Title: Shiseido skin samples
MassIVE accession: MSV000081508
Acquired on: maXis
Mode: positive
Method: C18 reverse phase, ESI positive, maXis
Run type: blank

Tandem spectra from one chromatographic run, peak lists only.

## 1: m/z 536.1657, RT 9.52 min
# high
281.052,299.063,300.061,344.975,519.140
# mid
87.098,167.063,171.016,175.014,221.091,225.047,241.115,265.019,267.001,268.011,282.250,299.310,301.059,356.091,361.036,362.986,391.300,392.307,415.037,416.033,469.369,475.393,477.387,503.110,503.155,504.114,509.051,519.201,520.142,521.130,534.339

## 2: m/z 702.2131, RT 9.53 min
# high
223.062,285.009,297.084,299.060,355.071,359.028,360.036,371.108,372.101,374.082,445.121
# mid
118.091,155.019,167.058,215.148,225.048,229.142,233.180,252.199,255.165,258.281,287.009,300.070,324.896,356.075,361.027,375.198,429.096,431.144,432.078,446.111,463.360,500.373,526.685,652.536,700.584

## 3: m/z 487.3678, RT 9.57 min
# high
487.367
# mid
85.100,99.122,265.196,305.172,447.393,468.329,469.374,484.394,485.362
# low
82.989,195.134,306.160,361.995,448.419,462.942,469.255,485.479

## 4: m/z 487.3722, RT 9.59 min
# high
487.368
# mid
122.959,149.022,184.218,305.171,424.434,447.409,485.390
# low
83.001,132.966,156.984,183.221,283.197,287.175,367.269,469.298,469.376,470.113,470.378,475.291,484.392,485.421

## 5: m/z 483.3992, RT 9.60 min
# high
83.084,101.060,113.134,127.154,141.149,168.048,183.213,287.177,441.144,481.374,481.546
# mid
424.374,480.552,481.274
# low
301.182

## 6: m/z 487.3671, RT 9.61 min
# high
487.369
# mid
122.965,305.168,484.402
# low
82.987,85.100,140.968,147.084,183.213,239.231,266.200,288.247,306.174,307.199,329.295,359.210,399.923,401.327,467.414,469.395,470.381,471.433,480.783,485.333,485.373,485.406,485.789

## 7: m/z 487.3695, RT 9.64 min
# high
305.164,487.371
# mid
122.961
# low
85.105,95.015,96.858,253.211,275.255,276.157,287.173,302.194,306.169,323.177,329.832,361.310,447.381,469.381,482.487,483.283,484.401,485.110,485.349,485.395

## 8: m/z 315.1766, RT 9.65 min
# high
315.178
# mid
128.021,272.208,299.117,313.168,313.378

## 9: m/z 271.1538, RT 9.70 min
# high
271.154
# mid
255.229
# low
269.171

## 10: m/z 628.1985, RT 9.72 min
# high
173.158,223.070,240.007,299.066,356.076,371.102,371.133,372.105,373.103,457.261,569.373,570.397,625.496,626.523
# mid
165.118,185.113,225.039,233.175,245.026,285.012,287.005,297.076,344.308,355.072,359.030,371.060,373.066,399.294,430.876,446.117,517.245,577.535,596.505,609.497,610.496,612.499

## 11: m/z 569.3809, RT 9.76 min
# high
85.103,124.075,171.004,175.136,213.006,298.111,298.347,385.192,457.197,475.251,476.414,503.466,511.449,514.367,527.329,566.621
# mid
501.050

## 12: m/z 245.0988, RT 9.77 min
# high
245.102
# mid
107.973,209.146

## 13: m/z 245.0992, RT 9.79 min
# high
245.101
# mid
127.073,204.089,206.134,227.197,242.292

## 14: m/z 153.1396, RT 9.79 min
# high
153.140
# mid
111.070

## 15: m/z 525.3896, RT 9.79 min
# high
484.419,487.373,522.556,522.601,523.516,523.608,525.394
# mid
174.054,179.175,226.105,239.010,249.970,252.980,268.979,287.164,346.223,483.409,502.850,507.513,523.385,523.428
# low
265.173

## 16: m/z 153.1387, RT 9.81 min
# high
153.139
# mid
152.102,153.081
# low
153.460

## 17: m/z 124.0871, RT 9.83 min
# high
124.087
# mid
123.091,123.966

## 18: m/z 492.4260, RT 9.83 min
# high
475.401
# mid
137.016,138.008,155.022,171.010,208.177,248.200,270.316,327.257,391.293,393.293,458.393,476.409,477.407,478.399,490.298
# low
224.112,226.132,239.280,389.282,392.323,489.084,489.379,489.843,490.369

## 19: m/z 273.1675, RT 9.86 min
# high
273.167
# mid
157.101,210.097,233.175
# low
255.172

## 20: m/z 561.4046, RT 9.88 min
# high
561.405
# mid
89.075,101.068,111.078,196.999,379.197,380.203,559.474
# low
141.132,209.127,295.144,380.173,387.230,415.091,429.240,497.399,502.400,513.315,517.426,525.473,552.549,557.138,558.477,558.541,559.136,559.332,559.368,559.390,559.512,559.564

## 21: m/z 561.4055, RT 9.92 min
# high
561.403
# mid
196.997,209.115,379.200,507.395
# low
90.975,101.068,163.104,164.113,177.089,181.047,191.103,197.995,238.121,247.094,263.143,265.186,270.222,330.887,351.218,363.822,379.416,389.201,425.131,432.319,477.322,490.990,494.354,517.433,545.512,557.706,558.271,558.552,559.381,559.475,559.537

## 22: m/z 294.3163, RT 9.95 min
# high
294.315
# mid
158.963,226.950
# low
90.975,159.966,176.971,211.097,227.953,292.198,292.299,292.335

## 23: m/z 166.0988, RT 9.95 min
# high
107.112,121.073,124.083,124.118,125.081,125.109,148.094,149.074,150.068

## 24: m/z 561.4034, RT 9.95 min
# high
101.071,226.948,559.506,561.400
# mid
196.992,203.919,216.012,216.924,218.925,222.905,237.117,253.874,284.879,287.919,289.909,349.242,354.901,358.976,379.195,380.188,422.887,425.889,506.974,558.861,559.126,559.298,559.458,559.576
# low
305.685,364.928

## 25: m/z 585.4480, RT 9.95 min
# high
585.448
# mid
123.094,124.087,127.093,158.958,175.013,216.923,226.972,230.928,242.922,262.899,310.852,312.042,317.910,350.889,378.825,394.846,446.882,452.268,485.802,498.822,583.425
# low
174.935,531.405

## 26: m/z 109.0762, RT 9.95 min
# high
109.076
# low
93.059

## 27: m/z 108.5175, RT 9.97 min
# high
89.948,90.951,98.013
# mid
78.000,86.005,88.009,88.028,89.961,96.011

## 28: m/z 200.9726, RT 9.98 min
# high
177.959,200.973
# mid
113.965,116.974,127.973,132.967,141.938,142.962,150.003,153.965,155.982,159.020,159.962,160.079,161.969,164.978,174.989,176.962,177.031,177.983,178.970,179.979,189.063,194.998
# low
143.959

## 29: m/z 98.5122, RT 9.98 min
# high
87.004,97.010
# mid
77.997,88.003,88.026,89.014,91.027,96.010
# low
80.994,82.015,84.952

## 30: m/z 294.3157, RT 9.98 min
# high
294.317
# mid
288.918
# low
98.963,117.092,138.141,158.934,178.900,180.015,202.108,205.908,208.873,213.868,213.917,214.918,233.929,243.859,248.942,250.817,250.945,252.975,254.278,260.923,261.903,268.909,270.900,271.908,272.845,272.914,272.987,275.083,278.296,281.884,283.895,287.896,287.920,292.301

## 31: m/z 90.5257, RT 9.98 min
# high
88.022
# mid
79.018,88.525
# low
87.006

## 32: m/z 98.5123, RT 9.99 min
# high
79.017,87.005,88.023,96.011
# mid
77.998,97.012
# low
80.995,86.009,91.030,95.013

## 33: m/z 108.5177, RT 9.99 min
# high
87.004,90.948,98.015,107.015
# mid
81.942,82.996,89.008,89.964,95.015,96.010,100.014,105.013,106.012
# low
76.935,97.989

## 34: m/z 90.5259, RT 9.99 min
# high
79.018,88.023
# mid
87.525,90.523
